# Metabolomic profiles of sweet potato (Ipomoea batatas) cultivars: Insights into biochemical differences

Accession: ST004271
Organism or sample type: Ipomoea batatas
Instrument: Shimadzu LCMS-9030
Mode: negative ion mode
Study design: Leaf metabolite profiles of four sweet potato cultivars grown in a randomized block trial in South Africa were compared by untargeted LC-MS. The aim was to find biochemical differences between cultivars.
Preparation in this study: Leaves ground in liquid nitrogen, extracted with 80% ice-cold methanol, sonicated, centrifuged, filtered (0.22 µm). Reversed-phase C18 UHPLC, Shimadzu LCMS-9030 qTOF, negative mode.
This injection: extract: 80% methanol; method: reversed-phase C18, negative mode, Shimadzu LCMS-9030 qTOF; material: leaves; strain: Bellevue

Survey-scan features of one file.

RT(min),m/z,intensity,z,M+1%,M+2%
7.71,482.0087,8.8e2,1,44,-
7.71,951.4995,1.6e3,-,-,-
7.71,445.8471,1.5e3,-,-,-
7.71,445.4378,9.4e2,2,71,-
7.71,484.4161,1.9e3,-,-,-
7.71,445.8719,1.2e3,-,-,-
7.71,555.4007,1.2e3,-,-,-
7.71,481.6042,1.1e3,-,-,-
7.71,482.9205,8.4e2,-,-,-
7.72,987.5213,1.9e3,-,-,-
7.72,484.0756,1.2e3,2,87,-
7.72,556.1671,1.2e3,-,-,-
7.72,556.4137,1.1e3,-,-,-
7.72,446.3874,1.6e3,3,55,-
7.72,483.6794,1.1e3,-,-,-
7.72,482.1948,9.6e2,-,-,-
7.72,446.0811,9.0e2,-,-,-
7.72,660.4711,8.7e2,-,-,-
7.72,581.4321,1.8e3,-,-,-
7.72,483.9317,1.0e3,-,-,-
7.72,484.7697,8.8e2,-,-,-
7.73,482.3871,2.0e3,-,-,-
7.73,833.5207,1.4e3,-,-,-
7.73,483.9843,1.1e3,2,68,-
7.73,483.5234,1.1e3,3,95,-
7.73,482.0897,8.6e2,-,-,-
7.73,486.2822,1.5e3,-,-,-
7.73,684.4706,1.2e3,-,-,-
7.73,669.4524,9.4e2,-,-,-
7.73,988.5243,9.1e2,-,-,-
7.73,484.8731,8.6e2,-,-,-
7.74,445.3371,1.3e3,-,-,-
7.74,555.5365,1.1e3,-,-,-
7.74,481.7689,9.6e2,-,-,-
7.74,255.1771,1.6e3,-,-,-
7.74,483.9711,1.2e3,-,-,-
7.74,585.2009,1.0e3,-,-,-
7.74,481.5678,8.8e2,-,-,-
7.74,952.5031,8.2e2,-,-,-
7.74,967.5537,2.6e3,-,-,-
7.74,581.8653,1.6e3,-,-,-
7.74,484.8247,1.1e3,-,-,-
7.74,484.6934,1.1e3,-,-,-
7.74,556.3960,1.0e3,-,-,-
7.74,482.1370,1.0e3,-,-,-
7.74,581.5566,8.9e2,-,-,-
7.74,484.0395,8.7e2,-,-,-
7.75,552.2648,1.9e3,-,-,-
7.75,483.9097,1.8e3,-,-,-
7.75,483.5068,1.7e3,2,43,-
7.75,481.4888,1.5e3,-,-,-
7.75,483.7282,1.3e3,-,-,-
7.75,481.5820,1.3e3,-,-,-
7.75,481.4389,1.1e3,-,-,-
7.75,556.1499,9.7e2,-,-,-
7.75,584.2014,2.1e3,-,-,-
7.75,581.9746,1.7e3,2,84,-
7.75,481.5052,1.3e3,-,-,-
7.75,989.5351,1.3e3,-,-,-
7.75,483.7562,1.1e3,-,-,-
7.75,483.8130,1.0e3,-,-,-
7.75,445.5963,8.7e2,-,-,-
7.75,555.1700,2.6e3,-,-,-
7.75,582.1297,1.4e3,3,104,-
7.75,968.5586,1.3e3,-,-,-
7.75,445.4838,1.2e3,-,-,-
7.75,483.6537,1.1e3,-,-,-
7.75,483.9602,1.0e3,-,-,-
7.75,582.0102,8.5e2,-,-,-
7.76,581.8107,9.0e2,-,-,-
7.76,483.5970,8.2e2,-,-,-
7.76,582.4171,1.8e3,1,45,-
7.76,483.5175,1.7e3,-,-,-
7.76,483.1964,1.2e3,-,-,-
7.76,582.0681,1.1e3,-,-,-
7.76,457.3727,9.3e2,-,-,-
7.76,582.4494,2.9e3,-,-,-
7.77,481.5552,9.5e2,-,-,-
7.77,483.5444,9.4e2,3,141,-
7.77,585.3048,8.5e2,-,-,-
7.77,541.2315,8.5e2,-,-,-
7.77,483.6485,8.4e2,-,-,-
7.77,484.3891,1.5e3,3,46,-
7.77,572.2934,1.1e3,-,-,-
7.77,484.7441,1.0e3,3,60,-
7.78,683.4675,2.5e3,-,-,-
7.78,483.7826,2.2e3,-,-,-
7.78,582.1040,1.5e3,-,-,-
7.78,483.4884,9.7e2,-,-,-
7.78,582.5986,8.4e2,-,-,-
7.78,582.7383,8.6e2,-,-,-
7.78,483.4768,9.0e2,-,-,-
7.78,483.9302,8.3e2,-,-,-
7.79,607.2578,2.5e3,1,45,-
7.79,555.1871,1.6e3,-,-,-
7.79,581.1109,1.5e3,-,-,-
7.79,582.1298,1.3e3,-,-,-
7.79,313.2386,1.2e3,-,-,-
7.79,559.3108,9.1e2,-,-,-
7.79,581.5685,1.0e3,-,-,-
7.79,582.8595,9.7e2,-,-,-
7.79,581.5327,9.2e2,-,-,-
7.79,482.4048,8.1e2,-,-,-
7.80,535.3865,1.9e3,1,39,-
7.80,582.4316,1.6e3,-,-,-
7.80,555.4156,1.2e3,-,-,-
7.80,583.4353,9.9e2,-,-,-
7.80,619.2488,1.7e3,1,31,-
7.80,484.4364,1.0e3,-,-,-
7.81,445.3599,2.5e3,-,-,-
7.81,615.2933,2.4e3,1,32,-
7.81,384.1617,1.4e3,-,-,-
7.81,484.4196,1.3e3,-,-,-
7.81,483.5702,1.2e3,-,-,-
7.81,484.1863,9.6e2,-,-,-
7.81,582.2515,9.0e2,-,-,-
7.82,581.2093,2.5e3,1,59,-
7.82,130.9439,1.3e3,-,-,-
7.82,340.2032,8.8e2,-,-,-
7.82,594.3970,3.2e3,1,58,19
7.82,356.1612,2.3e3,1,29,-
7.82,403.1643,1.9e3,-,-,-
7.82,442.1673,1.0e3,-,-,-
7.83,582.4493,2.0e3,-,-,-
7.83,717.2767,1.1e3,-,-,-
7.83,144.9231,9.2e2,-,-,-
7.83,483.5215,1.4e3,-,-,-
7.83,481.4002,1.1e3,-,-,-
7.83,447.8139,1.1e3,-,-,-
7.83,483.6051,1.0e3,-,-,-
7.83,405.1602,8.6e2,-,-,-
7.83,410.2406,9.3e2,-,-,-
7.84,374.1327,3.3e3,1,35,38
7.84,255.2331,9.1e2,-,-,-
7.84,447.8411,2.1e3,-,-,-
7.84,583.1326,1.2e3,-,-,-
7.84,581.5530,1.1e3,2,71,-
7.84,132.9229,8.1e2,-,-,-
7.84,651.2150,1.0e3,-,-,-
7.84,581.0928,8.5e2,-,-,-
7.84,585.3061,8.4e2,-,-,-
7.85,547.4240,1.5e3,-,-,-
7.85,447.7917,8.7e2,-,-,-
7.85,447.1767,2.0e3,-,-,-
7.85,337.2059,1.6e3,-,-,-
7.85,577.2102,8.1e2,-,-,-
7.86,435.2525,2.9e3,1,29,-
7.86,582.0955,9.6e2,-,-,-
7.86,447.4973,2.1e3,-,-,-
7.86,601.1866,2.0e3,-,-,-
7.86,567.2107,1.3e3,-,-,-
7.86,581.4999,8.5e2,-,-,-
7.86,583.2274,3.1e3,-,-,-
7.86,447.5669,2.4e3,-,-,-
7.86,582.1523,1.7e3,1,50,-
7.86,583.4257,1.1e3,-,-,-
7.87,546.1745,1.6e3,-,-,-
7.87,602.1868,1.1e3,-,-,-
7.87,953.5166,3.0e3,1,46,-
7.87,421.3593,2.9e3,-,-,-
7.87,582.4670,1.9e3,-,-,-
7.87,587.1709,1.4e3,-,-,-
7.87,547.4072,9.5e2,-,-,-
7.88,582.4481,1.4e3,-,-,-
7.88,448.9145,1.5e3,-,-,-
7.88,564.1655,9.0e2,-,-,-
7.88,584.2318,8.5e2,-,-,-
7.89,448.5657,2.2e3,-,-,-
7.89,449.6000,1.8e3,-,-,-
7.89,547.4433,1.2e3,-,-,-
7.89,578.2191,9.1e2,-,-,-
7.89,449.7443,1.5e3,-,-,-
7.89,531.1783,1.0e3,-,-,-
7.89,615.1664,9.3e2,-,-,-
7.89,985.4817,1.3e3,1,54,-
7.90,449.1657,1.8e3,1,43,-
7.90,931.5343,1.5e3,1,51,-
7.90,647.2313,1.2e3,-,-,-
7.90,995.5665,1.2e3,-,-,-
7.90,447.1252,8.9e2,-,-,-
7.90,448.3649,2.9e3,1,43,-
7.90,447.1670,2.3e3,-,-,-
7.90,421.3352,1.3e3,-,-,-
7.90,450.0688,1.2e3,-,-,-
7.90,449.3500,1.2e3,-,-,-
7.90,546.2334,1.1e3,-,-,-
7.90,450.4415,9.9e2,-,-,-
7.90,445.4358,1.2e3,-,-,-
7.90,421.8700,1.0e3,-,-,-
7.91,919.5016,2.2e3,-,-,-
7.92,448.6188,3.1e3,-,-,-
7.92,450.5190,1.5e3,2,61,-
7.92,653.3024,1.3e3,-,-,-
7.92,445.3853,8.3e2,-,-,-
7.92,581.4322,3.0e3,-,-,-
7.92,422.3425,1.8e3,-,-,-
7.92,449.2244,1.6e3,-,-,-
7.92,421.4532,1.6e3,-,-,-
7.92,449.5170,1.4e3,-,-,-
7.92,581.1404,1.2e3,-,-,-
